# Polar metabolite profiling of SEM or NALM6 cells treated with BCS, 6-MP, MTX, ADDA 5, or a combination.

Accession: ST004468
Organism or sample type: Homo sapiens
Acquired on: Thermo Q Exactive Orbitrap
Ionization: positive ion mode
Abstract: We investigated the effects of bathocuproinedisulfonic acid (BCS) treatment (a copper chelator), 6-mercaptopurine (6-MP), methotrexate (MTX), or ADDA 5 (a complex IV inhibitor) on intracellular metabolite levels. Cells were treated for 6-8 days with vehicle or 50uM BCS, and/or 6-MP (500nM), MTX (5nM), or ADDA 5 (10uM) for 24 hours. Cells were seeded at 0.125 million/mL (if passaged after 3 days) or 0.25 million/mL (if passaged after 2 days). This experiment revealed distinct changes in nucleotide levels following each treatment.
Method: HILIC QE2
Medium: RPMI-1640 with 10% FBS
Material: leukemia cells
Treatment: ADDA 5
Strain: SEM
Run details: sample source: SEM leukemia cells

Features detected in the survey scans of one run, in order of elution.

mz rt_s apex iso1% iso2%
376.098 665 4.2e5 - -
288.082 665 2.8e5 - -
253.045 665 2.5e5 - -
323.080 665 2.4e5 - -
328.077 665 2.3e5 - -
450.136 665 1.9e5 - -
411.124 665 1.6e5 - -
349.087 667 1.5e6 13 -
229.045 667 1.3e6 10 -
222.061 667 2.4e5 - -
340.114 667 2.2e5 - -
243.061 667 2.1e5 - -
589.044 667 1.9e5 - -
304.066 668 1.8e6 14 -
448.120 668 1.4e6 19 -
331.077 668 1.1e6 13 -
320.061 668 7.0e5 - -
282.082 668 5.9e5 - -
348.056 668 4.4e5 - -
424.108 668 2.8e5 - -
275.040 668 2.5e5 - -
97.028 668 2.0e5 - -
183.040 668 1.9e5 - -
497.126 668 1.8e5 - -
584.089 670 1.2e6 19 -
336.103 670 6.5e5 - -
310.076 670 4.0e5 - -
286.055 670 3.0e5 - -
627.949 670 2.9e5 - -
252.071 670 2.2e5 - -
184.067 670 2.0e5 - -
334.077 671 7.5e5 - -
479.114 671 5.3e5 17 -
589.010 671 3.9e5 - -
180.050 671 3.3e5 - -
546.999 671 2.1e5 - -
567.062 671 1.8e5 - -
521.125 671 1.7e5 - -
133.079 671 1.7e5 - -
81.999 671 1.6e5 - -
141.018 671 1.5e5 - -
314.108 673 7.3e5 - -
461.104 673 6.5e5 20 -
97.029 673 2.9e5 - -
759.974 673 2.2e5 - -
746.097 673 1.9e5 - -
364.087 673 1.9e5 - -
551.953 673 1.8e5 - -
305.061 673 1.6e5 - -
476.101 673 1.6e5 - -
333.093 674 1.1e6 15 -
422.036 674 5.7e5 - -
277.066 674 5.4e5 - -
292.066 674 2.7e5 - -
370.097 674 2.7e5 - -
165.051 674 2.2e5 - -
348.092 674 2.1e5 - -
376.087 674 2.1e5 - -
422.092 674 1.8e5 - -
330.045 674 1.7e5 - -
579.130 674 1.7e5 - -
480.098 674 1.7e5 - -
309.093 674 1.7e5 - -
753.970 674 1.6e5 - -
246.985 674 1.6e5 - -
190.050 674 1.5e5 - -
348.070 676 1.1e6 - -
308.097 676 7.7e5 - -
291.130 676 5.8e5 - -
494.126 676 2.0e5 - -
403.145 677 5.7e5 - -
407.129 677 4.7e5 - -
216.087 677 4.1e5 - -
262.056 677 1.8e5 - -
436.107 677 1.6e5 - -
317.061 679 8.7e5 14 -
316.066 679 2.5e5 - -
268.066 679 2.0e5 - -
298.055 679 1.5e5 - -
207.061 680 4.4e5 - -
335.072 681 1.1e6 15 -
303.047 681 2.7e5 - -
355.098 681 2.4e5 - -
155.082 683 6.2e5 - -
251.087 683 6.2e5 - -
442.063 683 2.4e5 - -
394.109 683 2.2e5 - -
706.014 683 1.6e5 - -
199.033 684 1.5e6 - -
159.040 684 7.1e5 - -
359.070 684 6.5e5 - -
387.064 684 5.4e5 - -
164.055 684 4.4e5 - -
88.039 684 4.3e5 - -
116.034 684 2.4e5 - -
156.029 686 3.6e5 - -
382.109 686 2.0e5 - -
363.066 687 5.2e5 - -
181.025 687 3.3e5 - -
319.113 687 2.0e5 - -
744.082 687 1.5e5 - -
391.044 689 5.9e5 17 -
269.038 689 3.8e5 - -
211.035 689 3.7e5 - -
375.114 689 3.6e5 - -
308.061 689 2.2e5 - -
362.119 689 2.2e5 - -
202.035 690 3.9e5 - -
334.088 690 3.6e5 - -
365.069 692 4.2e5 - -
360.113 692 2.8e5 - -
307.066 692 2.8e5 - -
243.050 693 1.6e5 - -
350.155 695 2.6e5 - -
343.054 695 2.2e5 - -
280.114 695 2.1e5 - -
287.087 696 2.4e5 - -
477.099 696 1.9e5 - -
252.993 696 1.5e5 - -
230.027 698 8.7e5 - -
189.051 698 8.6e5 - -
495.110 698 3.3e5 - -
129.018 698 3.2e5 - -
484.276 698 1.5e5 - -
206.114 699 1.3e6 - -
242.642 699 1.2e6 24 -
147.029 699 9.3e5 - -
231.061 699 6.7e5 - -
361.087 699 4.3e5 - -
470.114 699 3.4e5 - -
576.131 699 2.8e5 - -
162.040 699 2.6e5 - -
404.025 699 2.3e5 - -
451.119 701 1.5e6 19 -
183.040 701 5.0e5 - -
251.027 701 4.7e5 - -
246.001 701 2.3e5 - -
184.108 702 1.6e6 10 -
181.009 702 3.5e5 - -
645.131 702 2.2e5 - -
513.120 702 2.0e5 - -
410.093 702 1.6e5 - -
342.082 702 1.5e5 - -
537.039 704 3.4e5 - -
469.130 707 2.6e5 - -
434.092 707 2.3e5 - -
706.082 707 2.2e5 - -
474.085 707 1.7e5 - -
377.082 708 1.7e6 14 5
260.040 708 1.4e6 10 -
267.118 708 2.5e5 - -
275.051 708 2.4e5 - -
274.067 708 1.7e5 - -
383.093 710 7.8e5 14 -
598.000 710 4.2e5 25 20
437.105 710 2.3e5 - -
457.072 710 2.1e5 - -
405.075 710 2.0e5 - -
345.056 710 1.8e5 - -
549.169 710 1.8e5 - -
410.140 710 1.7e5 - -
302.098 711 5.7e5 - -
386.080 711 4.8e5 - -
740.010 711 3.2e5 - -
174.998 711 1.9e5 - -
512.137 711 1.7e5 - -
272.088 711 1.5e5 - -
319.077 713 7.6e5 - -
240.050 713 7.0e5 - -
320.108 713 6.0e5 - -
369.054 713 4.9e5 - -
301.066 713 3.3e5 - -
360.054 713 2.5e5 - -
233.027 713 2.3e5 - -
618.072 713 2.1e5 - -
268.066 713 1.8e5 - -
613.158 714 2.7e5 29 -
172.024 714 2.7e5 - -
269.038 714 1.9e5 - -
200.041 714 1.6e5 - -
176.103 716 7.9e5 - -
244.045 716 7.8e5 11 -
220.093 716 5.7e5 - -
443.051 716 4.8e5 24 -
253.103 716 3.8e5 - -
323.046 716 2.6e5 - -
144.029 716 1.9e5 - -
124.024 716 1.6e5 - -
195.025 717 1.1e6 - -
164.067 717 1.0e6 8 16
165.051 717 3.6e5 - -
82.014 717 3.4e5 - -
617.948 717 3.0e5 - -
236.052 717 2.5e5 - -
465.034 717 2.2e5 - -
226.035 717 2.1e5 - -
211.035 717 2.0e5 - -
197.023 717 1.8e5 - -
289.066 719 3.5e5 - -
506.078 719 2.8e5 - -
